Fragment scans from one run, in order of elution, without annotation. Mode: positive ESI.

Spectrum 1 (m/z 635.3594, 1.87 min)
mass | Abundance
459.2808 | 999
133.0868 | 901
204.0851 | 694
177.1109 | 507
415.2588 | 397
460.2843 | 326
525.2896 | 279
89.0602 | 273
618.3276 | 228
619.2675 | 228
393.1455 | 130
518.1920 | 130
186.0841 | 127
626.7079 | 127
126.0628 | 125
617.2984 | 122
251.1848 | 113
619.3232 | 113
178.1155 | 110
526.2954 | 110
87.0475 | 107
195.1035 | 101
454.0443 | 101
520.7100 | 98
620.2626 | 98
493.0800 | 95
268.9513 | 92
417.2554 | 92
594.1458 | 89
457.1068 | 86
358.0294 | 83
632.6633 | 83
621.3287 | 80
86.0631 | 74
139.0532 | 74
205.0921 | 74

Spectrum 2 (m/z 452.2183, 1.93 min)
mass | Abundance
452.2177 | 999
393.2106 | 412
394.2123 | 74
395.2030 | 24

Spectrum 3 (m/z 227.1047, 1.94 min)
mass | Abundance
227.1029 | 999
161.0637 | 100
205.0902 | 88
163.0279 | 72
183.0831 | 58
121.0972 | 53
139.0462 | 42
106.0716 | 31
181.9502 | 30
179.0361 | 27
193.0303 | 25
90.9781 | 21
163.1129 | 21
186.9555 | 21
221.0725 | 21
209.1221 | 20
207.0296 | 19
131.0014 | 18
215.0231 | 14

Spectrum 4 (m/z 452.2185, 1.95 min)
mass | Abundance
452.2155 | 999
393.2078 | 721
394.2116 | 114
449.5107 | 61
389.1825 | 47
433.1704 | 40
259.1903 | 38
205.0229 | 36
353.0741 | 36
264.0066 | 33
271.1980 | 33
302.1417 | 33
401.7759 | 32
200.0579 | 31
201.0450 | 30

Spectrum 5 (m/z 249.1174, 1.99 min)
mass | Abundance
249.1176 | 999
227.1052 | 168
205.0920 | 66
161.0647 | 56
207.0538 | 54
183.0791 | 47
163.0278 | 30
189.0428 | 29
233.0724 | 18
218.1026 | 14
143.0013 | 13
181.0387 | 11
196.0849 | 11
145.0163 | 11
205.0447 | 10
206.0988 | 10
177.0459 | 8
225.0690 | 8
148.0614 | 8
207.0296 | 8
157.0227 | 6
127.0435 | 6
114.0905 | 5
137.1324 | 5
152.0628 | 5
113.1279 | 5
175.0763 | 5

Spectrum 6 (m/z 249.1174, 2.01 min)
mass | Abundance
249.1174 | 999
227.1011 | 101
207.0554 | 77
205.0898 | 59
161.0652 | 44
233.0697 | 40
183.0784 | 39
163.0253 | 34
189.0449 | 25
225.0627 | 22
218.1012 | 17
139.0542 | 14
145.0182 | 14
196.0853 | 14
208.0591 | 11
126.0445 | 9
152.0573 | 9
160.0637 | 8
223.9373 | 8
193.0335 | 7
217.0733 | 7
240.1114 | 6
242.9076 | 6
120.0474 | 6
122.0451 | 6
181.0389 | 6
228.0640 | 6
197.0851 | 6
225.0972 | 6
83.0202 | 6
148.0565 | 6
234.0869 | 6
154.0695 | 5
124.0850 | 5
206.0964 | 5
236.9431 | 5

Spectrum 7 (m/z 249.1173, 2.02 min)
mass | Abundance
249.1183 | 999
227.1037 | 136
207.0543 | 65
183.0789 | 61
205.0909 | 59
161.0663 | 42
233.0632 | 23
139.0560 | 22
225.0633 | 16
122.0393 | 15
156.0850 | 15
180.0558 | 14
183.0210 | 14
184.0756 | 13
218.0975 | 12
148.0582 | 11
183.0556 | 11
145.0499 | 11
151.1553 | 11
161.0124 | 11
174.0727 | 11
196.0840 | 11
204.1052 | 10
206.0958 | 10
189.0434 | 10
215.0539 | 9
171.1237 | 9
216.0955 | 9
244.9285 | 8
181.0161 | 8
199.0531 | 8
205.9551 | 8

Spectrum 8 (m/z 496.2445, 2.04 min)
mass | Abundance
496.2431 | 999
437.2369 | 468
438.2396 | 72
493.2934 | 25

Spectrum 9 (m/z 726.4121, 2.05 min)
mass | Abundance
726.4106 | 999
547.3266 | 662
177.1127 | 532
133.0882 | 377
724.3772 | 261
204.0869 | 258
548.3304 | 236
707.3166 | 187
222.0833 | 171
503.2878 | 149
678.3715 | 147
126.0589 | 141
451.1454 | 122
347.0229 | 103
554.9870 | 100
123.1108 | 98
277.7354 | 95
329.1011 | 92
335.0694 | 87
376.0369 | 84
504.3089 | 84
632.2709 | 84
186.0768 | 81
441.2770 | 81
545.2944 | 81
664.9820 | 81
709.3079 | 81
89.0435 | 79
89.0599 | 79
221.1356 | 79
344.1234 | 79
391.2229 | 79
504.2838 | 79
549.3335 | 79
552.5262 | 79
135.0854 | 76

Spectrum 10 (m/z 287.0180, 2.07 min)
mass | Abundance
156.0124 | 999
287.0184 | 429
157.0148 | 193
108.0442 | 155
285.0249 | 119
92.0489 | 97
230.0984 | 58
241.0698 | 40
242.2009 | 37
132.0137 | 35
157.0662 | 35
264.0687 | 31
280.1338 | 30
180.1130 | 29
209.1138 | 27
109.0470 | 27
240.1931 | 25
258.8791 | 24
78.9977 | 23
191.9624 | 23
86.0974 | 22
120.0528 | 21
156.1929 | 21
110.0624 | 21
135.0462 | 20
217.0760 | 20
270.2685 | 20
155.9247 | 19
129.0620 | 17
149.1283 | 17
156.9918 | 17
231.7589 | 17
259.1455 | 17
107.9440 | 16
136.9891 | 16
267.9950 | 15

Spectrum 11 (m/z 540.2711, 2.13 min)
mass | Abundance
540.2713 | 999
481.2624 | 544
482.2632 | 129
537.3197 | 30
437.2380 | 23
538.3217 | 23

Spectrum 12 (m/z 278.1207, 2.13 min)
mass | Abundance
278.1199 | 999
161.0644 | 298
225.0893 | 248
227.1013 | 230
205.0890 | 217
114.1040 | 171
148.1427 | 140
203.0784 | 121
148.0607 | 118
249.1113 | 115
168.0562 | 105
206.0951 | 105
208.0299 | 105
119.0019 | 102
196.0918 | 102
224.8577 | 99
251.0240 | 99
262.1066 | 99
166.0764 | 96
183.0459 | 96
183.0661 | 96
146.0265 | 93
184.0811 | 93
147.0375 | 90
152.0575 | 90
187.0252 | 90
190.9841 | 90
249.0676 | 90
157.0998 | 84
139.0522 | 81
233.0628 | 81
113.1086 | 78
115.0751 | 78
155.0623 | 78
189.0494 | 78
204.0809 | 78

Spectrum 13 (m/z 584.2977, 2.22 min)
mass | Abundance
584.2971 | 999
525.2869 | 482
526.2908 | 112
581.3502 | 29
192.1312 | 27
564.3056 | 24
345.9267 | 23
281.1487 | 22
527.2932 | 21
180.1203 | 20
518.2824 | 20
130.0910 | 19
227.1186 | 19
523.1704 | 19
346.8643 | 18
451.0733 | 18
475.9959 | 18

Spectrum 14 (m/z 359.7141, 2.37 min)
mass | Abundance
89.0595 | 999
133.0858 | 713
166.0899 | 377
188.1037 | 338
177.1131 | 283
144.0767 | 262
351.2015 | 219
210.1174 | 207
232.1300 | 137
340.7127 | 131
351.7025 | 114
221.1404 | 98
207.0526 | 80
254.1432 | 62
155.0982 | 60
340.2102 | 59
251.0797 | 55
337.1725 | 53
178.1168 | 52
134.0904 | 48
283.1742 | 40
173.0783 | 38
90.0631 | 37
102.0668 | 37
239.1505 | 37
243.1504 | 37
87.0439 | 36
175.0934 | 36
265.1612 | 34
80.0560 | 34
262.1274 | 33
161.0676 | 32
277.0956 | 30
199.1269 | 30

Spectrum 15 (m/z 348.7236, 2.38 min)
mass | Abundance
133.0858 | 999
89.0595 | 812
177.1126 | 638
199.1247 | 217
221.1378 | 214
155.0999 | 210
80.0543 | 148
102.0672 | 119
124.0812 | 107
340.2096 | 93
166.0903 | 91
340.7110 | 83
243.1572 | 70
144.0771 | 68
134.0895 | 53
90.0633 | 50
175.0965 | 50
87.0437 | 49
146.0946 | 46
178.1163 | 46
168.1061 | 45
164.1024 | 41
151.0958 | 38
188.1043 | 34
239.1514 | 34
283.1784 | 34
107.0706 | 33
195.1198 | 31
210.1160 | 28
347.1656 | 26
265.1615 | 25
318.1929 | 25
147.0427 | 21
222.1397 | 21
131.0695 | 21
186.1163 | 20

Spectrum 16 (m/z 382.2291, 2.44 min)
mass | Abundance
89.0595 | 999
133.0856 | 722
166.0903 | 519
188.1041 | 475
373.2152 | 416
144.0768 | 407
177.1129 | 357
210.1179 | 260
232.1292 | 255
373.7163 | 185
221.1395 | 119
90.0630 | 97
283.1767 | 86
362.7241 | 81
363.2251 | 68
134.0883 | 66
265.1626 | 60
155.0987 | 56
359.1848 | 56
277.0970 | 55
374.2204 | 53
131.0696 | 48
175.0924 | 48
102.0672 | 48
251.0803 | 45
233.0689 | 42
122.0631 | 40
254.1437 | 38
276.1574 | 34
217.1048 | 34
363.7272 | 34
87.0443 | 33

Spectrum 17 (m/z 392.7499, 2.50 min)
mass | Abundance
133.0856 | 999
89.0595 | 991
177.1128 | 693
221.1393 | 372
155.0993 | 288
199.1258 | 246
384.2377 | 236
243.1531 | 105
102.0688 | 102
80.0556 | 102
124.0816 | 90
265.1651 | 84
144.0778 | 83
384.7411 | 73
166.0918 | 63
164.1055 | 61
168.1072 | 60
134.0894 | 56
309.1927 | 53
188.1031 | 52
362.2221 | 42
146.0935 | 42
178.1146 | 41
87.0450 | 41
131.0708 | 38
107.0689 | 37
175.0984 | 37
239.1442 | 33
103.0383 | 32
391.1951 | 30
90.0629 | 28
232.1292 | 25
111.0720 | 25
210.1122 | 24
340.2062 | 23
371.2287 | 22

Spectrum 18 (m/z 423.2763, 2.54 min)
mass | Abundance
89.0594 | 999
133.0858 | 951
406.2518 | 701
177.1120 | 623
221.1380 | 390
414.7581 | 319
406.7497 | 290
188.1023 | 237
265.1677 | 178
417.2392 | 172
199.1248 | 158
243.1499 | 157
415.2652 | 155
144.0764 | 144
166.0894 | 138
134.0880 | 119
421.2241 | 109
102.0682 | 99
407.2538 | 97
124.0819 | 93
155.1015 | 85
232.1288 | 84
90.0640 | 72
146.0936 | 69
210.1175 | 63
254.1420 | 61
207.0524 | 61
309.1914 | 57
384.2357 | 54
407.7564 | 53
239.1478 | 49
87.0444 | 48
175.0954 | 44
244.1631 | 42

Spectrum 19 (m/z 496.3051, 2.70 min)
mass | Abundance
494.2719 | 999
494.7710 | 371
133.0858 | 363
89.0597 | 264
177.1119 | 215
487.7931 | 140
490.2711 | 133
103.0404 | 123
221.1388 | 108
488.3011 | 107
124.0801 | 84
479.7780 | 59
102.0666 | 57
265.1640 | 55
243.1527 | 54
493.2587 | 50
155.1002 | 49
477.2257 | 47
90.0666 | 46
464.7870 | 45
218.1070 | 45
166.0898 | 43
173.0790 | 42
188.1078 | 41
287.1857 | 38
146.0959 | 38
490.7567 | 38
488.7928 | 36
175.1030 | 35
493.7571 | 34
261.1361 | 32
217.1057 | 30
479.2772 | 30
190.1209 | 29
195.0910 | 29
296.1927 | 29

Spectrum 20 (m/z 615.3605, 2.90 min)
mass | Abundance
133.0858 | 999
89.0599 | 964
177.1126 | 559
221.1398 | 307
243.1535 | 196
612.8785 | 162
199.1253 | 139
265.1641 | 115
604.3682 | 115
612.3217 | 106
166.0908 | 105
210.1135 | 99
87.0422 | 91
232.1293 | 83
613.3882 | 81
188.1048 | 63
102.0676 | 61
611.8229 | 61
274.1788 | 59
296.1878 | 59
604.8642 | 57
287.1789 | 54
393.2086 | 52
612.8406 | 52
178.1164 | 49
208.1333 | 48
615.3665 | 46
349.1794 | 46
371.2286 | 44
219.1206 | 40
298.1665 | 40
276.1534 | 39
469.2512 | 39
283.1747 | 38
345.1763 | 38
146.0945 | 37

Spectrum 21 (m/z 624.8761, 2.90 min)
mass | Abundance
622.0295 | 999
623.0324 | 177
133.0853 | 119
89.0596 | 85
540.0049 | 85
621.8951 | 64
612.8824 | 64
613.3818 | 62
177.1132 | 57
621.3970 | 52
615.3569 | 52
624.8779 | 43
615.8598 | 41
221.1388 | 38
558.0152 | 33
210.1150 | 31
245.9385 | 27
393.9721 | 27
247.9312 | 26
267.9404 | 26
413.9787 | 26
477.9914 | 24
623.3447 | 22
622.3942 | 21
289.9438 | 20
243.9402 | 20
212.9154 | 20
274.9313 | 20
613.8853 | 20
331.9552 | 17
309.9489 | 17
248.9152 | 16
475.9893 | 15
87.0455 | 15
254.1405 | 15
604.3759 | 14

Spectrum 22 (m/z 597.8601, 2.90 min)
mass | Abundance
89.0583 | 999
133.0858 | 895
221.1370 | 456
591.3639 | 270
590.8806 | 259
155.0976 | 177
596.3209 | 177
593.3497 | 154
595.3372 | 136
591.8831 | 131
582.8585 | 128
438.2197 | 122
217.1000 | 119
545.3136 | 119
341.1845 | 113
463.2418 | 113
107.0732 | 110
177.1083 | 110
380.1203 | 110
393.1696 | 110
147.0655 | 107
235.9958 | 107
175.0917 | 105
283.1748 | 105
318.2027 | 105
432.2746 | 102
557.4925 | 102
365.2186 | 99
302.6837 | 96
435.2202 | 96
173.0767 | 93
219.1276 | 93
324.6843 | 90
447.6944 | 90
487.0676 | 90
582.3265 | 90

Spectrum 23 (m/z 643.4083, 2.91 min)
mass | Abundance
133.0851 | 999
634.8931 | 830
89.0590 | 792
643.4102 | 787
635.3983 | 773
177.1114 | 432
637.8693 | 325
221.1394 | 298
635.9005 | 272
637.3760 | 212
210.1132 | 148
87.0455 | 143
641.3228 | 140
124.0832 | 131
232.1339 | 130
203.1261 | 97
295.6944 | 95
134.0869 | 93
102.0690 | 89
118.1597 | 89
144.0769 | 89
317.7066 | 86
199.1331 | 82
265.1656 | 82
283.1748 | 80
188.1017 | 76
634.5639 | 76
296.1931 | 73
243.1573 | 72
276.1565 | 72
609.3224 | 69
168.1116 | 68
370.2347 | 68

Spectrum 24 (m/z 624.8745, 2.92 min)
mass | Abundance
622.0302 | 999
623.0316 | 156
133.0859 | 141
89.0588 | 99
177.1113 | 88
540.0088 | 53
245.9365 | 47
621.9006 | 42
612.8829 | 41
613.3829 | 39
221.1376 | 39
475.9981 | 36
155.0995 | 30
477.9932 | 28
615.3591 | 27
243.1529 | 27
621.3960 | 26
269.9367 | 26
393.9730 | 26
243.9402 | 24
413.9731 | 23
624.8781 | 22
331.9517 | 21
455.9878 | 20
558.0182 | 20
622.4031 | 20
246.9204 | 18
615.8686 | 18
274.9320 | 18
102.0666 | 18
247.9327 | 17
87.0442 | 17
290.9258 | 16
329.9561 | 16
124.0827 | 16
131.0719 | 16

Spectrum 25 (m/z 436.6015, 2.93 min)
mass | Abundance
89.0595 | 999
166.0917 | 677
133.0852 | 636
177.1107 | 553
80.0546 | 434
221.1404 | 349
124.0813 | 222
131.0682 | 216
199.1286 | 216
257.8206 | 207
188.1058 | 198
175.0942 | 192
178.1049 | 171
254.1463 | 171
219.1138 | 163
144.0741 | 148
168.1061 | 148
209.1076 | 148
309.1883 | 133
432.2284 | 127
434.2133 | 124
287.1780 | 121
265.1514 | 118
315.1558 | 118
397.7170 | 115

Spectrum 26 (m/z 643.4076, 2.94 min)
mass | Abundance
643.4091 | 999
133.0852 | 930
89.0594 | 865
634.8906 | 798
177.1118 | 520
635.4010 | 446
635.8943 | 331
637.3680 | 235
637.8763 | 228
221.1385 | 201
188.1030 | 190
144.0786 | 140
353.2166 | 140
638.3696 | 122
232.1287 | 100
134.0888 | 97
295.6939 | 94
166.0900 | 91
627.3912 | 87
327.2043 | 86
199.1252 | 84
339.7168 | 74
612.8801 | 73
124.0793 | 71
274.1838 | 65
252.1671 | 59
285.1598 | 56
298.1652 | 55
415.2564 | 54
626.8911 | 54
265.1758 | 53
346.7114 | 53
383.7477 | 53
485.3211 | 52
276.1559 | 50
191.0944 | 48

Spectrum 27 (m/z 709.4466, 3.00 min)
mass | Abundance
709.4467 | 999
133.0851 | 705
89.0591 | 332
177.1127 | 254
701.4476 | 184
700.9332 | 176
703.9193 | 113
703.4122 | 107
178.1193 | 77
144.0785 | 74
134.0890 | 70
701.9324 | 65
221.1337 | 61
87.0451 | 53
326.2204 | 53
397.2364 | 51
193.0483 | 50
166.0926 | 49
142.9900 | 48
436.2778 | 48
456.1418 | 48
161.1157 | 44
168.1094 | 43
295.6923 | 43
304.2101 | 42
124.0808 | 40
657.3546 | 40
522.0294 | 38
458.7969 | 37
485.1349 | 37
362.9802 | 36

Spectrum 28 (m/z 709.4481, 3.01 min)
mass | Abundance
709.4477 | 999
89.0599 | 647
133.0858 | 569
700.9292 | 539
701.4291 | 345
177.1100 | 244
703.4183 | 183
701.9417 | 180
124.0812 | 165
102.0689 | 138
704.4289 | 109
175.0969 | 108
317.6992 | 103
707.3710 | 101
435.7643 | 71
244.1530 | 69
384.2310 | 69
603.8737 | 69
243.1553 | 63
337.1473 | 63
120.0789 | 58
131.0700 | 58
221.1443 | 58
230.1504 | 58
415.1145 | 58
537.2646 | 58
696.4196 | 58
707.8744 | 58
490.5922 | 56
561.3179 | 56
654.0126 | 56
527.1099 | 55
649.3765 | 55

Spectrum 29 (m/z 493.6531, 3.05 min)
mass | Abundance
133.0848 | 999
89.0594 | 926
177.1134 | 602
414.3370 | 220
102.0676 | 215
221.1382 | 215
199.1245 | 209
124.0812 | 178
415.3398 | 149
80.0563 | 144
166.0909 | 136
155.1015 | 118
146.0929 | 90
90.0613 | 89
243.1500 | 88
265.1667 | 88
232.1275 | 83
164.1059 | 73
371.2358 | 68
396.3263 | 63
103.0347 | 54
178.1119 | 52
331.2025 | 50
186.1139 | 46
87.0424 | 43
144.0767 | 43
168.1082 | 41
188.1049 | 41
237.1315 | 39
416.3445 | 37
134.0905 | 37
251.0847 | 37
131.0724 | 36
192.1031 | 33
437.2261 | 33
285.1728 | 33

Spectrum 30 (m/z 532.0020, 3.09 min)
mass | Abundance
133.0869 | 999
89.0591 | 799
177.1112 | 766
221.1376 | 524
199.1271 | 339
155.0990 | 311
102.0681 | 296
210.1157 | 243
166.0877 | 192
265.1643 | 185
261.1334 | 149
243.1510 | 139
232.1284 | 134
134.0882 | 131
124.0786 | 119
283.1733 | 112
144.0779 | 111
87.0425 | 109
526.9973 | 104
88.0484 | 103
254.1417 | 96
188.1036 | 91
195.0975 | 91
464.7032 | 91
529.3221 | 89
298.1764 | 88
300.2063 | 88
190.1167 | 84
178.1183 | 83
353.2166 | 83
90.0641 | 81
221.0961 | 81
287.7983 | 78
530.2116 | 78
235.8159 | 76
276.1583 | 73

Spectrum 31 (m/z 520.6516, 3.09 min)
mass | Abundance
133.0852 | 999
177.1129 | 953
89.0597 | 944
124.0813 | 444
221.1378 | 332
155.1004 | 272
146.0948 | 260
199.1241 | 225
80.0549 | 221
102.0684 | 212
144.0777 | 181
87.0423 | 137
188.1061 | 102
190.1219 | 101
309.1967 | 100
243.1514 | 94
168.1054 | 85
178.1185 | 76
232.1269 | 76
483.2823 | 76
134.0890 | 73
265.1700 | 69
131.0701 | 68
518.2930 | 66
164.1048 | 64
295.6851 | 62
117.0882 | 60
254.1456 | 59
327.1982 | 59
113.0589 | 58
222.1472 | 58
517.3313 | 52
233.0703 | 51
157.0872 | 50
287.1764 | 49
276.1575 | 47

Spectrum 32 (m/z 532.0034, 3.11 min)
mass | Abundance
133.0856 | 999
89.0594 | 918
177.1138 | 413
221.1362 | 289
265.1643 | 273
80.0556 | 251
102.0674 | 187
131.0727 | 151
309.1894 | 142
166.0908 | 138
339.7216 | 126
232.1308 | 124
353.2239 | 119
529.2556 | 111
155.0980 | 110
283.1514 | 108
144.0785 | 106
175.0894 | 99
176.9763 | 99
143.9199 | 97
349.1834 | 97
115.0735 | 95
325.6886 | 95
178.1226 | 92
181.0602 | 92
219.1197 | 88
252.1774 | 88
344.2077 | 88
124.0848 | 83
363.1759 | 83
243.1450 | 79
346.2369 | 79
129.0716 | 75
209.0971 | 75
199.1320 | 74
235.8163 | 74

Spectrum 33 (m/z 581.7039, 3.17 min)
mass | Abundance
133.0856 | 999
89.0600 | 975
177.1098 | 418
188.1037 | 313
124.0809 | 254
221.1413 | 236
215.1281 | 201
155.0995 | 185
102.0676 | 168
117.0904 | 141
168.1099 | 141
578.3546 | 139
265.1638 | 137
567.3295 | 115
80.0562 | 104
199.1277 | 104
243.1512 | 104
576.0262 | 95
577.6669 | 91
166.0906 | 89
273.1613 | 85
320.1903 | 83
295.7003 | 80
579.3293 | 75
87.0475 | 73
576.3621 | 73
206.7775 | 72
352.2257 | 72
266.1629 | 68
523.2704 | 68
455.2550 | 64
544.5077 | 64
287.6942 | 63
134.0874 | 61
131.0726 | 59
236.7974 | 59

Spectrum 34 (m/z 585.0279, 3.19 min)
mass | Abundance
133.0858 | 999
177.1129 | 895
89.0597 | 879
199.1236 | 291
221.1389 | 273
124.0823 | 203
276.1572 | 177
309.1852 | 157
131.0695 | 156
265.1615 | 153
215.1273 | 150
577.6794 | 143
87.0424 | 139
155.1001 | 134
210.1137 | 129
164.1054 | 123
144.0787 | 110
166.0885 | 99
283.1689 | 94
578.0219 | 81
168.1061 | 79
580.3288 | 77
261.1438 | 73
569.3262 | 66
296.6980 | 61
557.5598 | 61
178.1086 | 60
250.1699 | 60
300.8550 | 59
582.3136 | 59
553.7168 | 57
583.0015 | 57
105.0457 | 56
440.2561 | 56
571.9785 | 56
579.3391 | 56

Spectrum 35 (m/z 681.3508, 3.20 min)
mass | Abundance
681.3508 | 999
266.1040 | 398
663.3416 | 179
679.4279 | 149
520.2509 | 140
389.1696 | 132
335.2018 | 129
248.0925 | 120
538.2552 | 105
353.1552 | 99
180.1020 | 89
267.1120 | 89
399.1603 | 89
417.1656 | 89
465.2247 | 84
371.1727 | 81
390.1799 | 80
133.0923 | 78
664.3342 | 73
556.2632 | 71
539.2623 | 66
392.2228 | 65
206.0816 | 62
291.1299 | 62
381.1500 | 62
665.3500 | 62
339.1383 | 60
554.2493 | 59
137.0574 | 58
166.0902 | 57
330.1522 | 56
678.4064 | 54
540.2571 | 53
356.1583 | 50
484.2069 | 50
265.1755 | 49

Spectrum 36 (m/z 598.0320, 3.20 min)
mass | Abundance
133.0854 | 999
89.0592 | 756
177.1112 | 586
199.1256 | 359
221.1393 | 281
87.0456 | 252
155.0976 | 210
124.0821 | 207
598.0274 | 203
243.1514 | 166
166.0912 | 151
265.1652 | 134
144.0793 | 130
175.0977 | 104
590.7162 | 103
134.0899 | 100
345.1939 | 99
595.3564 | 99
592.3597 | 96
596.3478 | 96
596.3766 | 92
283.1780 | 87
188.1103 | 84
102.0667 | 73
236.1344 | 70
215.1306 | 65
263.8105 | 65
317.7140 | 65
595.3136 | 65
212.1327 | 64
520.7957 | 62
215.1025 | 61
360.8852 | 61
210.1146 | 60
287.1801 | 60
592.7960 | 60

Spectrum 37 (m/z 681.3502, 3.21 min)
mass | Abundance
681.3507 | 999
266.1028 | 560
389.1767 | 244
663.3437 | 235
556.2763 | 159
520.2487 | 140
133.0868 | 103
371.1581 | 90
267.1094 | 83
679.4380 | 78
390.1740 | 76
206.0819 | 75
210.1168 | 75
268.1089 | 75
248.0930 | 74
521.2352 | 72
291.1680 | 68
357.1430 | 64
538.2650 | 63
671.4382 | 62
273.1678 | 61
399.1555 | 60
289.1556 | 59
539.2574 | 58
177.1088 | 57
405.2130 | 56
418.1689 | 56
664.3390 | 55
417.1650 | 54
478.2456 | 54
178.0901 | 54
330.1597 | 54
592.3110 | 53
89.0596 | 52
356.1932 | 52
533.0039 | 51

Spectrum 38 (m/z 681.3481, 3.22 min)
mass | Abundance
266.1028 | 999
681.3527 | 874
87.0451 | 433
663.3324 | 297
389.1699 | 294
679.4345 | 278
267.1073 | 261
374.2067 | 219
664.3426 | 208
133.0856 | 205
298.1334 | 197
460.2227 | 180
115.0759 | 169
372.1683 | 161
620.9064 | 155
553.2535 | 150
520.2466 | 144
373.1884 | 142
417.1571 | 139
413.1723 | 136
539.2493 | 136
431.1799 | 133
670.4026 | 133
268.1140 | 125
162.0880 | 122
265.1206 | 122
389.0695 | 122
393.2200 | 122
556.2736 | 119
353.0104 | 117
418.1792 | 117
646.3268 | 117
465.2257 | 114
101.0143 | 111
347.0777 | 111
279.1306 | 108

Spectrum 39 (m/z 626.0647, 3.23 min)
mass | Abundance
623.0331 | 999
177.1112 | 377
133.0847 | 352
89.0585 | 303
624.0314 | 204
622.0315 | 149
221.1379 | 135
287.9523 | 119
124.0800 | 109
144.0781 | 100
102.0673 | 92
621.7132 | 82
199.1284 | 72
188.1027 | 71
87.0440 | 65
609.3189 | 63
541.0140 | 62
620.0741 | 60
285.9538 | 58
254.1407 | 56
559.0204 | 54
247.9373 | 52
229.9231 | 50
243.9433 | 50
161.1325 | 49
222.1436 | 47
166.0910 | 47
273.1626 | 47
155.0987 | 45
455.9812 | 45
150.0909 | 44
329.9584 | 44
204.9752 | 43
303.1706 | 43
146.0913 | 42
276.1576 | 42

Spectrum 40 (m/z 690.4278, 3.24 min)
mass | Abundance
690.4257 | 999
215.1258 | 489
133.0849 | 252
655.3848 | 163
259.1516 | 124
303.1784 | 123
673.3959 | 104
216.1337 | 100
347.2054 | 65
168.1047 | 59
241.1419 | 54
89.0608 | 53
177.0926 | 52
189.1088 | 50
177.1106 | 48
687.3804 | 46
146.9448 | 43
304.1851 | 42
660.0730 | 40
451.3036 | 39
345.1384 | 37
260.1592 | 36
612.1157 | 36
328.2111 | 35
606.2723 | 35
285.8513 | 34
339.1500 | 34
654.4149 | 34
529.3615 | 33
588.5658 | 33
629.3693 | 33
658.0532 | 33
123.0807 | 31
166.0844 | 31
461.2835 | 31
630.0468 | 31

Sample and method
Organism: Homo sapiens
Acquired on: maXis
Study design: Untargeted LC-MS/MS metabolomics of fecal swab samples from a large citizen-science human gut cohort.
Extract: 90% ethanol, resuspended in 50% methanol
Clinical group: unhealthy (not otherwise specified)
Material: feces
Dataset: AmericanGut3K dataset
